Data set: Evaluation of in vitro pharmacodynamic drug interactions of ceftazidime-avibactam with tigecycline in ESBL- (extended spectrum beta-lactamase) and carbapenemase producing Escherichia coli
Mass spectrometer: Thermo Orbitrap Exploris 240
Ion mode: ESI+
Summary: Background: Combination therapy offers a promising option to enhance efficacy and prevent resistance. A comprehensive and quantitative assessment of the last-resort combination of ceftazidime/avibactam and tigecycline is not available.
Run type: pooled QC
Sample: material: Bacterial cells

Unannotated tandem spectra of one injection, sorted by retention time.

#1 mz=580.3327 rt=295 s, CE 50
67.0767:10|70.0651:100|197.0041:13|263.1384:12.

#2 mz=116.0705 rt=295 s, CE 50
70.0651:100|116.0706:21.

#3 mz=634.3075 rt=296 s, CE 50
70.0651:100|311.0373:8|452.2982:8|589.1516:8.

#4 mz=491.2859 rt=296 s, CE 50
54.4431:35|70.0652:100|111.5713:40|120.0809:43|228.4102:74|270.1705:33.

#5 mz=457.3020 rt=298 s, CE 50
70.0651:100|72.0808:21|84.8757:17|451.3335:21.

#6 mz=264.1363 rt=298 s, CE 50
70.0650:100|71.0683:37.

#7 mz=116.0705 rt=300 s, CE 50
70.0651:100|116.0706:18.

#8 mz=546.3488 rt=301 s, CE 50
70.0652:100|86.0969:42|116.0705:52|120.0804:32|162.2131:26|187.1612:27|201.0210:30.

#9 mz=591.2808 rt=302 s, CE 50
70.0652:100|143.9722:34|426.8071:30|495.8390:28.

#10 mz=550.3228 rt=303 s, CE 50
59.4169:6|60.3721:6|70.0650:100|75.6722:6|95.6664:6|100.5256:7|228.3607:8|228.4224:39|263.1382:14|546.4141:6.

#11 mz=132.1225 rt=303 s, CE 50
43.0541:3|44.0494:12|86.0963:100.

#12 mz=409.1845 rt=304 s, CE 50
78.9945:33|86.0964:89|120.0810:100|121.0842:99|153.9886:30|234.1657:39|253.2924:30|267.9240:32|310.1157:40|409.1876:90.

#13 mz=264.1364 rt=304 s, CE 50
70.0651:100|71.0684:38.

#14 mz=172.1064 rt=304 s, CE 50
61.0106:8|72.0808:4|109.0744:13|126.1009:100.

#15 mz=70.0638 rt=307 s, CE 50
43.0542:1|46.0163:1|70.0651:100.

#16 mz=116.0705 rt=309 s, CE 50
70.0650:100|116.0705:19.

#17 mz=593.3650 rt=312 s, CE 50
84.0808:62|91.0543:60|120.0809:56|259.1450:77|269.9737:26|276.1061:26|276.1712:100.

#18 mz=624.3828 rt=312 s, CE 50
70.0652:100|100.0057:56|292.7531:57|615.7668:71.

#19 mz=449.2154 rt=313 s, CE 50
70.0652:99|72.0807:62|84.0809:36|109.1035:28|270.0113:28|449.2189:100.

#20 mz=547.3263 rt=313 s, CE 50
82.3054:16|86.0965:19|91.6548:13|95.3162:13|106.2026:14|109.8063:12|155.3064:14|187.2678:12|187.4643:15|228.3665:19|228.4172:100|228.4760:18|354.3036:13|373.0756:14.

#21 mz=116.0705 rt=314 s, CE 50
70.0651:100|116.0706:19.

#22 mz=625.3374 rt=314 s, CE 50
70.0651:100|120.0812:51|259.1427:94|327.3163:37.

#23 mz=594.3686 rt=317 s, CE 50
84.0809:77|91.0544:98|120.0809:61|121.8960:29|259.1443:93|275.9130:40|276.1704:100|277.1756:29.

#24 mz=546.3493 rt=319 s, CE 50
70.0651:55|84.0809:39|86.0964:100|119.0730:50|211.1458:46|228.1697:66|440.3040:44|448.2215:88.

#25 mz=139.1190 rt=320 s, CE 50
44.0487:3|47.0532:14|74.0866:18|92.1102:100.

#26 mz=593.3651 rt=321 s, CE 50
84.0810:55|91.0546:52|259.1439:58|276.1708:100|318.8688:44|436.0127:52|439.3857:46.

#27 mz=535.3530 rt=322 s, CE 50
72.0807:100|159.1135:42|168.0064:57|173.1274:33.

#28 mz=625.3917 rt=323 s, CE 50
70.0651:62|74.5438:18|86.0960:20|104.4172:20|108.6975:19|112.2204:24|223.7591:18|228.3412:20|228.3833:57|228.4327:100|228.4881:19.

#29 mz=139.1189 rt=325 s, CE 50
44.0486:4|47.0532:14|74.0866:18|92.1101:100|139.1197:2.

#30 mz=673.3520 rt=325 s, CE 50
71.0143:77|72.9300:72|150.9975:100|389.1942:83.

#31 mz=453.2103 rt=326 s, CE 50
50.9707:52|55.9503:52|100.8957:48|104.0070:48|453.2155:100.

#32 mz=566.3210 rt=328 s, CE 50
72.0808:100|110.0703:32|159.1128:51|190.9674:26.

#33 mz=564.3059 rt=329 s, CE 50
70.0652:45|79.0255:13|183.2704:12|228.4116:100|258.9664:12.

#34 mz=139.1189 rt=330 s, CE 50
44.0486:3|47.0532:12|74.0866:16|92.1102:100|139.1204:3.

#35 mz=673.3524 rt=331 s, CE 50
73.8916:82|179.8451:100|219.1037:95|519.1505:98.

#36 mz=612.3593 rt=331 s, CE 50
70.0651:76|72.0808:83|86.0964:95|159.1133:100|173.1301:31|187.1091:37.

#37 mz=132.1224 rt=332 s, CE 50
44.0495:9|69.0698:14|86.0964:100.

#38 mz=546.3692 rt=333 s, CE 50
70.0652:100|86.0966:40|116.0708:52|530.6683:39.

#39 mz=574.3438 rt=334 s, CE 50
70.0651:100|84.0807:67|209.1274:99|226.1553:64.

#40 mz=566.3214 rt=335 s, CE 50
184.0084:79|224.1564:100|285.1468:83|408.7381:73.

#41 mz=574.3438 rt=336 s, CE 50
70.0650:97|86.0963:100|110.0971:60|456.7427:50.

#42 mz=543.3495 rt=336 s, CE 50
57.9081:27|70.0651:57|209.1293:100|226.1561:83.

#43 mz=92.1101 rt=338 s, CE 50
44.0485:46|47.0532:100|61.0643:12|74.0865:63|92.1101:94.

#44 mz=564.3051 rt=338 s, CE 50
70.0652:100|95.0914:37|116.0702:52|168.0181:33|452.8241:37.

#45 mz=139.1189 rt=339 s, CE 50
47.0533:12|74.0866:15|92.1101:100|137.1807:3.

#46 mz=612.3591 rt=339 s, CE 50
70.0653:100|72.0810:73|86.0964:98|95.8691:61|153.9926:51|159.1109:50|168.8816:60|214.8884:52|345.3593:55|413.8947:59|547.8915:64.

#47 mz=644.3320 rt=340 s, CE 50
72.0806:72|98.8755:65|163.8307:61|173.1286:100|616.7122:74.

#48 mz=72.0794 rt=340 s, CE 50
55.0542:95|57.0573:16|72.0807:100.

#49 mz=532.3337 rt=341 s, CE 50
63.1448:8|66.4647:7|70.0651:9|93.6372:7|228.3906:14|228.4232:100|448.9796:9.

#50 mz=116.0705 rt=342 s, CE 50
70.0650:100|116.0705:22.

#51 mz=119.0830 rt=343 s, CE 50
58.0650:33|59.0685:47|59.0729:71|60.0762:100.

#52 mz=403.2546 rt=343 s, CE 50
52.8570:16|60.8861:14|76.2549:15|86.0965:24|228.4175:100|237.1313:14.

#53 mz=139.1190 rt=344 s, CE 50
47.0532:14|70.0651:5|74.0866:12|92.1102:100|139.1222:5.

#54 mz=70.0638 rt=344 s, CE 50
43.0541:1|68.0493:1|70.0650:100.

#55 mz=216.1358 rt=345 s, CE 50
70.0650:100|71.0683:59|72.0807:5|73.0840:3|116.0705:3|117.0739:3.

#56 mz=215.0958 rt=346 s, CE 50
70.0650:100|72.0807:3|116.0705:3.

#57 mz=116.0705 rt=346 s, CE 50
70.0650:100|116.0705:17.

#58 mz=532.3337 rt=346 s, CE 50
70.0650:100|173.1281:25|215.1381:47|274.1055:19.

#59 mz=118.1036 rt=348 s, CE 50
58.0650:48|59.0728:100.

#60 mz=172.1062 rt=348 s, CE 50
66.3875:7|73.4056:8|109.0742:15|111.1134:7|112.5066:8|126.1007:100.

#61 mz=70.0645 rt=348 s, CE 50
43.0541:1|70.0650:100.

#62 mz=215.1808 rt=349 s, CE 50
70.0650:100.

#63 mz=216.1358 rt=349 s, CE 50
70.0650:100|71.0683:61.

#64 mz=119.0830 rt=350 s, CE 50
58.0650:36|59.0685:52|59.0729:77|60.0762:100.

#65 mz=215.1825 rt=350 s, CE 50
70.0650:100.

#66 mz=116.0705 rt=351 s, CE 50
70.0651:100|116.0705:19.

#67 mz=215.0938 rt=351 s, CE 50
70.0650:100.

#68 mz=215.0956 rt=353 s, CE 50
70.0650:100.

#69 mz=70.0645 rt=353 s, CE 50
41.0385:1|43.0542:1|68.0494:1|70.0650:100.

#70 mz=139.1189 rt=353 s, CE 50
47.0532:13|74.0866:19|92.1101:100|130.1092:5.

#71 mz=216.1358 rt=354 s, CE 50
70.0650:100|71.0683:58.

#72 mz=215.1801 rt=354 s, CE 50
70.0650:100.

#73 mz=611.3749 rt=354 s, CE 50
70.0650:41|74.4398:7|143.7678:7|213.1230:12|218.3556:8|228.3947:18|228.4254:100|281.5451:9.

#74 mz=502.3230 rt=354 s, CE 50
70.0651:29|73.8932:15|78.8020:13|228.4163:100|401.8438:13.

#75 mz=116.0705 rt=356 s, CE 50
70.0650:100|116.0705:18.

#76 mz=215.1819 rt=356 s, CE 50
70.0650:100.

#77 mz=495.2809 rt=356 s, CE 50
54.9580:52|70.0650:100|157.0044:52|232.9899:51.

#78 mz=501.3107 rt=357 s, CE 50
55.3443:32|70.0651:100|72.0810:69|91.0986:32|92.5109:31|111.1893:29|115.6752:35|128.2308:30|228.4060:98.

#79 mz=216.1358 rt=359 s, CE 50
70.0651:100|71.0683:62|72.0808:5|73.0839:2|116.0702:3|117.0743:3.

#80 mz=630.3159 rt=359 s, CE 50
70.0650:100|72.0809:74|78.9816:58|106.9369:55|167.0394:55|173.1290:82|274.3207:67|429.4925:61.

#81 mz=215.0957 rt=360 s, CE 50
70.0651:100|72.0807:6|116.0704:5.

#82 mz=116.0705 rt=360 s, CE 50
70.0650:100|116.0705:19.

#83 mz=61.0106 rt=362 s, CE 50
42.0339:2|45.9871:8|50.7289:1|61.0106:100.

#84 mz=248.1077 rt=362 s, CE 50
70.0651:100|71.0683:52.

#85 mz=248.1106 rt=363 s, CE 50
70.0651:100|71.0684:53|248.1140:2.

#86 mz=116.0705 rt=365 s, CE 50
70.0650:100|116.0705:20.

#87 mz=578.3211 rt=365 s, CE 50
70.0650:60|75.5997:14|94.2003:12|148.7173:11|175.3807:13|226.1672:14|228.3974:25|228.4285:100|273.4630:12|315.5890:13|334.9595:14.

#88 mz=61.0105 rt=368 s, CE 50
42.0338:1|45.9871:8|53.0528:1|54.8981:1|61.0105:100.

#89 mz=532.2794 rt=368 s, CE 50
70.0653:100|95.0965:70|98.0278:70|329.2003:67|438.1131:82.

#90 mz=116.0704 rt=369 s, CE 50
70.0650:100|116.0705:22.

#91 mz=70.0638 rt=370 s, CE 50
43.0541:1|68.0493:1|70.0650:100.
